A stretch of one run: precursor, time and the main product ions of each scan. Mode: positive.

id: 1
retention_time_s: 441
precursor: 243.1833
mz: [91.0849,99.0858,107.0840,121.1028,135.0107,135.1217,136.8894,141.0543,145.0578,156.0690,158.0839,159.0215,170.0912,171.0920,172.0960,181.0869,185.1046,186.1150,187.1213,187.1816,188.1222,195.0329,198.1133,200.1393,201.1021,201.1372,206.0539,208.0613,212.1343,213.1378,214.1419,227.1522,228.1624,229.1565,235.0612,243.1850]
ab: [6,3,4,4,3,4,3,5,4,6,4,4,4,12,7,3,6,11,5,3,3,3,4,3,3,7,4,3,3,24,5,8,17,5,4,100]

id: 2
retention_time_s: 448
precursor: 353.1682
mz: [97.0641,123.0798,131.0945,137.0976,140.9244,142.0820,151.1560,187.0511,189.0157,193.0842,199.1568,218.1709,219.0654,233.1523,246.9488,264.8306,271.0929,272.0920,273.1468,285.0451,288.9221,290.1241,292.0255,298.3165,300.2858,305.2526,307.3342,315.2941,318.1665,331.2115,331.3062,336.2540,337.2596,349.1922,351.2815,353.1719]
ab: [11,9,13,11,8,11,9,10,8,10,10,8,9,10,8,11,39,10,10,10,8,16,11,10,8,9,12,8,15,9,15,25,9,8,9,100]

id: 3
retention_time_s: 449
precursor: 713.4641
mz: [136.0046,171.0067,175.0695,179.0680,180.0711,189.0115,196.1296,218.2709,219.1008,233.1129,251.1572,261.9690,271.0929,271.1638,284.0816,299.1729,313.1901,320.2215,325.9088,333.2097,347.2686,349.2629,353.1721,353.4034,354.1728,356.1810,367.2306,385.2329,385.3050,386.2375,394.2076,401.9422,463.1557,586.0396,711.4299,713.4663]
ab: [4,5,4,16,8,12,5,5,7,10,5,5,33,5,4,5,5,5,5,5,5,5,100,6,21,4,8,47,5,17,6,5,6,5,12,6]

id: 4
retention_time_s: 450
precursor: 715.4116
mz: [61.9536,158.9639,179.0666,180.0692,189.0150,201.1700,226.9626,247.0239,258.0798,271.0132,271.0917,272.0971,286.9602,311.1172,332.9269,334.9234,339.1981,353.1734,354.1749,356.2262,367.2263,368.2245,371.1750,382.2498,384.1938,385.1606,385.2348,386.2397,387.2400,409.2285,413.2723,441.2991,463.2202,637.2192,701.5084,713.4501]
ab: [7,6,13,8,21,7,13,8,6,10,25,6,7,7,6,7,7,100,26,6,6,11,8,7,7,8,51,9,13,7,8,7,7,8,6,9]

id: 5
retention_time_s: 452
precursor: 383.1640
mz: [103.0372,105.0672,144.1103,167.0718,179.0619,191.1423,193.0814,205.0811,213.1182,215.1392,219.0978,233.1437,235.1316,242.0602,251.1288,252.0979,253.1575,259.1229,264.1606,283.0929,304.2717,305.2305,319.8904,323.2020,327.2302,337.7152,342.0481,344.1751,352.2483,357.1205,365.2215,367.2595,368.2706,381.2880,381.3268,383.1685]
ab: [6,8,7,8,12,8,6,6,7,7,6,6,6,7,8,7,6,6,6,10,6,6,8,8,7,9,8,8,7,6,7,8,11,7,8,100]

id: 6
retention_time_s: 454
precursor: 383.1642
mz: [107.0840,150.0617,163.0748,169.0137,179.0633,187.1381,199.1117,205.1294,219.0947,235.1314,245.1457,253.1536,254.1018,259.1644,264.1605,265.1706,265.1933,285.1893,285.2498,293.1725,295.1966,295.9561,307.1996,319.2285,320.2324,335.1958,335.8597,347.1830,350.7519,367.2626,370.2128,380.2586,381.2283,381.2678,381.3227,383.1693]
ab: [3,4,5,3,5,3,3,3,3,3,3,3,4,3,6,4,4,3,4,3,3,3,4,3,4,4,4,3,5,3,3,3,4,5,4,100]

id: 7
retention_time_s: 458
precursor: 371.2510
mz: [109.0619,129.0587,145.1010,147.1120,157.1001,167.1021,173.1394,174.0965,187.0620,193.1035,195.1136,198.1358,201.1614,220.9339,235.0950,259.1646,269.2599,275.1941,284.1319,287.2365,288.9254,291.1147,299.1988,309.2206,310.1525,310.2152,311.2540,327.9202,337.9749,350.8341,353.2479,354.2542,359.4107,369.2036,369.2502,371.2545]
ab: [6,6,6,6,5,5,6,5,5,5,5,5,5,5,5,5,6,6,7,6,7,6,6,9,5,6,6,5,5,5,10,5,6,15,6,100]

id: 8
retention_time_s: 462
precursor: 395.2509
mz: [145.1010,149.0262,164.1441,174.0860,214.1537,247.1364,255.1118,274.1245,284.9913,288.9186,299.1970,308.0952,308.8641,309.2104,331.2513,355.1714,355.2576,369.2564,392.2147,393.1296,393.2070,395.2553]
ab: [5,6,6,6,5,7,6,8,5,6,8,5,6,11,6,6,5,5,6,5,15,100]

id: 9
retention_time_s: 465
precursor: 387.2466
mz: [155.0849,163.9990,167.0679,177.0862,178.0958,181.0820,195.1078,203.1054,204.1121,217.1194,218.1252,220.1405,221.1136,229.1165,257.1523,258.1600,259.1611,260.1764,261.1564,269.1561,270.1535,271.1740,273.1450,275.1608,287.1606,288.1608,299.1618,300.1640,301.1722,316.1652,327.2255,349.0699,369.2411,370.2452,385.2480,387.2498]
ab: [3,3,3,5,8,10,4,4,7,39,10,4,6,4,8,100,16,6,8,3,4,4,7,11,12,5,68,26,4,6,4,4,14,9,9,57]

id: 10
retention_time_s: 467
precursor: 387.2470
mz: [135.0784,176.1176,177.0917,178.0954,181.0836,195.0965,198.1022,201.0875,217.1192,218.1254,219.1024,221.1150,229.1175,232.1187,257.1509,258.1601,259.1636,260.1667,269.1520,271.1644,273.1442,274.1443,275.1592,276.1657,287.1634,290.1509,299.1629,300.1652,301.1714,316.1905,369.2389,370.2424,385.1480,385.2384,385.2846,387.2505]
ab: [4,8,3,3,10,3,3,3,49,9,3,5,3,3,5,72,21,3,7,3,4,4,11,3,7,4,100,20,5,3,23,6,3,4,3,81]

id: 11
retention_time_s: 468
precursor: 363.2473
mz: [108.9621,111.0389,149.1004,160.0849,189.1691,197.1342,217.1931,223.1330,224.9214,226.9543,233.1481,234.1591,235.1244,235.1639,245.1539,246.1675,247.1667,248.1582,248.1927,249.1499,251.1595,263.1605,266.1462,274.8630,275.1610,276.1666,277.1818,283.2120,295.1249,322.2706,324.2775,332.2553,345.2400,346.2471,361.2408,363.2485]
ab: [6,7,8,7,7,11,7,9,7,9,13,100,8,16,7,7,11,7,7,12,9,15,8,7,97,19,7,9,7,9,7,7,16,23,11,65]

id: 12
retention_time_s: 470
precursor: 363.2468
mz: [129.9918,135.0749,136.0881,145.0997,149.1271,158.9647,160.1201,175.1099,180.1028,203.1363,223.1302,224.1251,228.1622,233.1495,234.1598,235.1295,236.1335,247.1317,247.1656,250.1478,251.1584,259.2060,261.1497,271.2325,274.1569,275.1619,276.1656,276.1994,277.1733,303.1945,305.1921,345.2372,346.2428,346.2898,361.2301,363.2508]
ab: [6,15,7,5,7,6,6,15,6,6,8,8,6,9,84,14,6,6,19,6,10,16,9,6,7,100,14,9,8,9,7,18,19,6,7,69]

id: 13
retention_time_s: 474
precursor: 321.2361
mz: [149.0203,153.0533,161.0963,163.0802,167.9162,204.1390,228.9959,246.1490,258.8605,301.1833,319.1294,319.2244,321.2388]
ab: [5,5,6,8,5,4,5,6,6,5,4,17,100]

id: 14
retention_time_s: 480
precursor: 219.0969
mz: [149.0545,159.0846,161.1318,176.9681,177.9437,179.9669,187.1167,199.0840,217.1053,217.2145]
ab: [7,7,6,8,9,6,9,11,100,5]

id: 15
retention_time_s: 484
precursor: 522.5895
mz: [134.9993,149.0980,161.1316,165.0122,179.0682,197.0924,239.1770,243.1762,255.1691,263.1622,308.1232,369.2350,370.2400,386.9201,387.2434,415.2489,449.2484,456.2904,457.1240,465.7764,499.1455,520.3111,520.4155,522.5938]
ab: [7,7,8,6,7,7,7,9,7,9,10,6,11,8,25,6,7,10,10,7,8,7,8,100]

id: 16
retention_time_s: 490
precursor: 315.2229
mz: [111.1145,131.1039,132.0673,137.1303,138.9987,139.1136,145.1083,186.1161,186.1569,209.1971,214.9234,229.1525,235.2096,242.9250,245.0543,251.1826,253.2180,257.1855,258.1630,271.2328,272.9595,273.1470,281.1511,294.1790,313.2093,315.2251]
ab: [5,5,7,5,5,7,8,7,5,8,5,5,11,5,6,6,6,6,6,7,5,6,5,5,10,100]

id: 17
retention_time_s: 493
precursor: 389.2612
mz: [124.0687,133.1056,147.0808,147.1122,150.0262,159.1222,161.1289,166.0877,167.0355,171.0771,175.1067,179.1016,209.1194,219.1369,220.1409,260.1740,261.1824,263.1627,264.1545,271.1685,277.1817,289.1752,291.2102,292.0020,292.3047,300.1634,301.1785,302.1847,303.1880,318.9482,329.2024,337.7778,350.2011,371.2514,372.2632,389.2667]
ab: [7,8,6,7,7,7,7,7,10,7,7,6,11,7,10,58,10,10,10,8,9,7,6,6,7,13,62,9,7,7,12,8,7,15,10,100]

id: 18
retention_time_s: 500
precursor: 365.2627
mz: [110.0303,123.0441,137.0579,149.1295,158.9669,165.0882,177.1266,184.9042,186.1593,191.1394,193.1122,207.1466,213.1355,222.1593,223.1665,226.9491,228.9564,235.1304,237.1406,240.1256,247.1676,250.1865,251.1678,253.1479,262.1546,263.1612,264.1659,265.1686,292.2293,306.2150,307.2193,319.2285,347.2545,359.2520,363.1619,365.2661]
ab: [5,5,5,4,5,6,5,4,5,6,5,5,5,8,6,7,5,5,5,4,6,5,13,6,12,100,16,9,6,6,7,5,17,5,6,63]

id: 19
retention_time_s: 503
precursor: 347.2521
mz: [80.9597,103.0272,107.0903,107.9673,110.8650,113.0613,115.0378,115.0719,119.0834,125.0592,143.0682,148.1228,158.1295,158.9564,161.0953,165.1656,173.1317,177.0923,185.1258,205.1581,229.1615,265.1935,273.1863,277.1676,303.2336,304.2282,315.1317,315.7007,326.8545,327.2648,329.2298,345.0855,345.1576,345.2405,345.3060,347.2560]
ab: [5,7,7,5,6,5,5,6,6,7,6,6,6,5,8,7,7,7,6,5,6,5,7,5,5,6,5,7,5,7,6,5,5,100,5,91]

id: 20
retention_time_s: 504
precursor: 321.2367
mz: [50.9028,127.8814,135.0016,135.0775,145.1059,147.1097,167.0534,188.1224,188.1443,213.1764,221.1352,245.1914,252.8792,258.3261,277.2155,279.2290,315.2166,319.1352,319.2241,321.2407]
ab: [2,3,2,2,2,2,2,2,3,2,2,2,2,2,3,2,2,3,11,100]

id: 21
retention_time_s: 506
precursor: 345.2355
mz: [137.1281,156.1440,159.1122,161.1293,189.0956,192.9461,203.1083,203.1566,215.1833,233.1589,234.0986,239.1741,243.2075,252.2374,261.2259,277.1713,279.2342,299.1768,302.2240,303.2299,305.1649,307.2738,311.2264,327.1716,327.2027,329.2302,330.2661,343.0636,343.1266,343.1681,343.2218,343.2607,343.3012,343.3381,345.2402]
ab: [3,4,3,3,4,8,4,4,4,4,4,3,4,4,4,4,5,4,5,4,5,7,5,4,5,4,5,5,2,3,4,6,4,3,100]

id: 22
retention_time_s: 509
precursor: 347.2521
mz: [107.0861,123.1150,134.9992,137.0533,149.0949,151.0973,157.0801,160.1277,175.1538,178.1320,181.9504,217.1639,218.1269,221.9289,227.1864,239.2324,251.1982,291.1488,303.2311,309.2149,312.3188,313.2726,318.9408,331.2694,345.1136,345.1528,345.2477,347.2562]
ab: [4,4,5,5,4,5,6,4,5,4,5,4,4,4,4,4,4,4,4,5,4,4,4,5,5,14,11,100]

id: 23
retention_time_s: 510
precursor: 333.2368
mz: [120.0889,121.1029,122.1036,129.9874,146.8756,149.0223,165.0761,170.0351,196.9583,197.9740,208.1219,214.9262,247.0928,250.9177,251.8801,254.9943,264.9149,265.9557,267.2197,268.1705,273.8644,280.9208,286.2022,290.8857,302.1683,306.1458,308.9762,331.0985,331.1754,331.2202,331.2618,331.3094,333.2403]
ab: [4,4,3,3,3,5,5,3,3,4,4,3,3,4,3,3,3,4,3,3,3,4,4,7,3,3,4,4,4,11,3,3,100]

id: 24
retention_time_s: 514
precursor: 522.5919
mz: [133.0845,176.1163,177.1107,196.1295,201.0964,203.1022,219.1066,221.9229,226.9494,238.0916,243.1201,247.1707,248.9510,249.2400,263.0393,270.3120,271.3210,279.0491,290.1477,317.2263,337.3019,347.1534,359.8370,377.1992,377.2533,387.0372,388.8559,456.8300,475.3379,485.4221,485.7817,489.7682,505.3497,518.3469,519.3487,522.5950]
ab: [3,4,3,3,4,4,4,3,3,3,4,4,4,3,4,7,4,4,5,4,3,3,3,3,5,3,3,4,3,4,3,3,3,4,8,100]

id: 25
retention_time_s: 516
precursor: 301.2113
mz: [77.8914,133.0728,177.1688,179.1796,184.8864,197.1395,208.1817,211.1410,232.9787,239.1796,239.8911,258.2810,263.1262,263.1961,264.2443,267.1280,281.2442,281.2838,283.1746,284.1716,288.1845,299.1494,299.1965,301.2139]
ab: [1,2,2,2,1,1,2,1,1,1,1,2,1,2,2,2,2,1,1,2,2,1,2,100]

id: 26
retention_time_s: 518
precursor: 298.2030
mz: [109.1012,119.0832,125.1235,149.1341,154.0887,163.1077,176.0738,178.1422,191.1749,192.1778,195.1327,213.1497,215.1803,221.2323,223.1635,226.9491,229.2363,231.9046,233.1927,239.2319,240.2364,254.2189,275.0836,279.1925,279.2331,279.6907,296.1681,298.2059]
ab: [29,63,30,39,29,36,29,44,37,35,29,24,34,30,24,34,24,32,52,27,29,28,30,100,31,29,24,24]

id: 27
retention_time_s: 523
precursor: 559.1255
mz: [140.1646,173.1314,226.9526,245.0196,263.1231,284.2457,301.2083,301.2346,301.2691,341.0254,353.8970,371.0939,374.0979,514.3175,521.4095,523.1696,555.4522,556.3015,557.3857,559.1317]
ab: [6,6,7,9,7,7,11,6,6,5,6,6,5,6,5,6,5,6,5,100]

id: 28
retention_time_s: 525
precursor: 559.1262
mz: [129.9850,158.9688,161.1366,210.1102,240.1600,269.8970,281.1174,281.8954,288.9199,293.1760,295.1283,299.0902,302.2234,305.1643,353.8860,367.2285,375.8592,387.2409,420.9781,422.1222,432.7577,437.1988,451.1266,469.3994,514.2095,522.5966,539.4215,555.8279,556.3300,557.2175,557.3250,559.1318]
ab: [3,2,3,4,3,3,3,3,6,4,3,3,3,3,3,3,3,3,4,3,3,3,3,3,4,3,2,3,3,3,5,100]

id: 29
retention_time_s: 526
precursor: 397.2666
mz: [113.9643,169.9618,190.9687,195.0661,233.0608,251.2010,285.8920,313.1660,319.2247,320.2032,321.7292,332.9408,353.2461,354.2413,356.2480,357.1464,381.2097,394.2104,395.2073,395.2429,395.2785,395.7099,397.2719]
ab: [8,7,8,7,7,11,7,7,9,10,8,11,17,7,7,9,8,5,7,11,7,10,100]

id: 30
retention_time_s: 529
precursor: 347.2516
mz: [84.0396,107.0860,110.1034,123.0465,131.9733,149.0298,177.1159,178.1371,241.0702,256.1456,263.2329,265.0765,269.1356,271.0849,279.9106,281.2340,286.0637,303.2551,306.8909,307.2292,307.2606,326.0522,345.0886,345.1465,345.1978,345.2543,345.7160]
ab: [55,62,52,49,61,82,76,90,52,56,61,52,51,77,65,55,54,65,49,49,61,54,62,100,61,85,61]

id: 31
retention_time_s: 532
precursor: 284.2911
mz: [102.0908,113.0567,114.0938,119.8662,137.0926,149.0952,167.1403,185.1259,217.0812,242.2392,243.2345,244.0981,250.9359,282.2892,284.2950]
ab: [6,7,5,6,6,6,8,6,6,6,7,6,5,8,100]

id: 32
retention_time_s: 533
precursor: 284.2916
mz: [78.9876,102.0897,109.1094,111.0764,113.0546,121.1070,133.0842,143.0940,157.1197,164.0621,169.1661,170.0421,172.1715,173.1338,189.1632,207.1692,215.0599,221.2174,226.0953,239.1395,241.2182,247.2372,253.1759,257.2549,278.0887,282.2874,284.2957]
ab: [6,7,8,7,9,8,6,8,7,8,10,7,9,8,7,8,9,8,9,6,6,10,7,6,7,14,100]

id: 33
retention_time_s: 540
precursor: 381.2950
mz: [109.1031,111.1203,144.0978,161.1335,195.1213,198.9960,223.0205,235.0972,243.9420,251.1090,259.1156,269.1219,289.1782,295.2812,301.1268,306.2490,306.9491,307.1517,311.8852,319.1530,339.2225,340.8298,351.2953,359.2662,379.1718,379.2019,379.2493,381.2965]
ab: [6,7,6,6,6,7,6,7,5,6,5,7,6,5,6,6,7,6,5,8,6,6,5,7,12,13,6,100]

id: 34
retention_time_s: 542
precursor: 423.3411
mz: [161.0199,165.1215,211.0077,212.1511,220.9463,241.1654,265.0694,265.1180,285.1617,286.9928,288.9264,292.3204,307.2737,312.9158,313.0883,324.2249,344.1370,349.2356,352.8972,359.1681,365.1062,367.2208,370.2462,385.1942,387.8547,406.3295,421.2259,423.3439]
ab: [5,5,5,5,8,5,6,5,6,6,19,5,6,6,6,6,5,5,6,5,6,6,11,6,5,7,9,100]

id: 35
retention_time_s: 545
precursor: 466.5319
mz: [149.0224,152.9593,154.1307,189.1086,242.2827,265.9615,284.0709,314.2519,319.0930,319.2707,355.2494,370.2391,382.1582,383.2015,390.2222,391.2226,417.2787,418.2804,428.3469,430.0826,431.0921,432.2940,463.2404,463.2900,464.3118,464.4834,466.5308]
ab: [9,12,8,9,9,9,8,13,10,11,13,8,9,9,8,21,14,9,8,9,8,18,8,6,8,9,100]

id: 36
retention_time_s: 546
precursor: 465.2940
mz: [135.0034,156.9898,158.9646,171.0946,172.1191,173.0943,211.8845,237.1032,279.1381,288.9278,314.1900,317.2254,332.8276,342.2384,362.2106,364.2245,371.2617,378.2152,391.2170,392.2341,393.2334,397.0285,418.2802,427.2738,430.0820,431.2963,432.3003,433.3034,436.1827,463.0256,463.1841,463.2918,463.3469,463.3796,463.7741,465.2970]
ab: [10,11,12,10,10,11,12,10,13,15,12,11,10,11,13,10,11,12,32,12,21,12,15,11,13,12,100,24,10,12,12,51,11,12,21,42]

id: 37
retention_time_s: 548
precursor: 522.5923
mz: [121.0958,133.1047,181.0943,197.9026,221.1401,226.9516,254.2723,270.3117,270.7762,305.6849,343.8932,354.0831,367.0936,386.8831,441.3180,442.1503,446.2691,453.1565,453.3302,458.9533,475.3101,485.2908,486.2889,505.5528,515.5081,518.5308,519.8413,522.5964]
ab: [4,5,4,6,4,4,4,5,4,5,6,4,6,5,4,4,4,4,4,5,4,5,6,4,4,4,5,100]

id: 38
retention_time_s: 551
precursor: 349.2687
mz: [126.1336,160.1320,168.0830,189.1601,209.0837,213.9751,282.2953,301.1886,312.0677,332.7147,333.1396,347.1276,347.1682,347.2599,347.3115,349.2739]
ab: [5,5,4,4,6,5,5,5,6,7,5,9,6,4,5,100]

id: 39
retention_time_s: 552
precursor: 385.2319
mz: [112.0916,122.0503,133.1024,150.0247,151.1113,189.1301,209.0982,215.1033,218.1082,227.0926,249.8334,249.9186,267.1795,287.1208,291.2665,307.2597,319.2192,324.2463,343.1298,353.8810,364.3384,371.2284,383.1706,383.3172,383.4463,385.2354]
ab: [10,8,9,7,8,9,9,11,9,7,8,9,7,7,11,8,8,10,9,8,9,11,5,7,8,100]

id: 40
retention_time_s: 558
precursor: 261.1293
mz: [171.0633,173.1336,182.9040,204.9693,243.1629,245.2496,259.0804,259.1188,259.2054,259.2823,261.1316]
ab: [6,7,7,8,8,8,6,6,6,10,100]

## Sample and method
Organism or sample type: Cyanobacteria
MS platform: maXis
Preparation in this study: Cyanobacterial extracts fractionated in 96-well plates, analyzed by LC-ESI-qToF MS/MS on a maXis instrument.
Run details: method: LC-ESI-qToF MS/MS, maXis
Dataset: Cyanobacteria
